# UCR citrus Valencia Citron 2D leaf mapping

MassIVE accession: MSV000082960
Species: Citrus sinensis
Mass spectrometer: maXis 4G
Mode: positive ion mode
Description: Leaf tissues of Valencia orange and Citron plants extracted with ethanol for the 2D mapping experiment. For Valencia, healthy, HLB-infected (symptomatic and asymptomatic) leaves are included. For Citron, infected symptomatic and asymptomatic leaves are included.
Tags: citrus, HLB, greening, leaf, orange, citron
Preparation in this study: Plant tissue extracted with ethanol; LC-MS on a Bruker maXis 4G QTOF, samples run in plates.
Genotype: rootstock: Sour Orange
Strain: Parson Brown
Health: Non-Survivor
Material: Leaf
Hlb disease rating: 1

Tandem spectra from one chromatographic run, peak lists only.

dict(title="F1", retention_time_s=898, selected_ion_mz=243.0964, msms=[(189.053, 100), (243.098, 57), (201.054, 26), (203.069, 11), (224.094, 11), (103.053, 11), (155.974, 10), (231.909, 10), (79.056, 10), (102.049, 10), (164.892, 9), (208.882, 9), (213.093, 9), (138.907, 9), (170.073, 9), (174.062, 9), (199.039, 9), (157.064, 8), (173.062, 8), (115.967, 7), (214.886, 7), (226.883, 7)])

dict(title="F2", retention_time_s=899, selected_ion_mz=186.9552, msms=[(181.949, 100), (163.940, 78), (128.950, 52), (117.978, 51), (136.952, 44), (135.944, 42), (153.955, 40), (118.944, 38), (114.971, 31), (119.951, 27), (159.968, 21), (117.957, 16), (161.969, 16), (145.926, 14), (105.933, 13), (122.972, 13), (141.961, 12), (147.123, 12), (84.954, 11), (157.976, 11), (90.948, 11), (101.944, 10)])

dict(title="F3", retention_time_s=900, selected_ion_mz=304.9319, msms=[(263.907, 100), (253.884, 30), (251.885, 14), (111.870, 14), (281.915, 14), (238.880, 12), (283.868, 12), (195.876, 11), (165.068, 10), (286.922, 10), (97.090, 10), (266.994, 10), (132.957, 9), (279.911, 9), (188.872, 8), (237.872, 8), (259.091, 8), (82.039, 8), (217.847, 8), (264.898, 7), (270.918, 7), (274.888, 7)])

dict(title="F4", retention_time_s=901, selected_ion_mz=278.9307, msms=[(213.923, 100), (254.948, 88), (231.930, 42), (236.943, 39), (169.933, 39), (214.921, 37), (255.951, 29), (183.915, 26), (204.945, 23), (203.939, 21), (185.930, 17), (219.933, 13), (210.905, 10), (248.968, 10), (195.884, 9), (205.918, 9), (201.921, 8), (179.933, 8), (224.867, 8), (226.880, 8), (258.968, 7), (237.931, 7)])
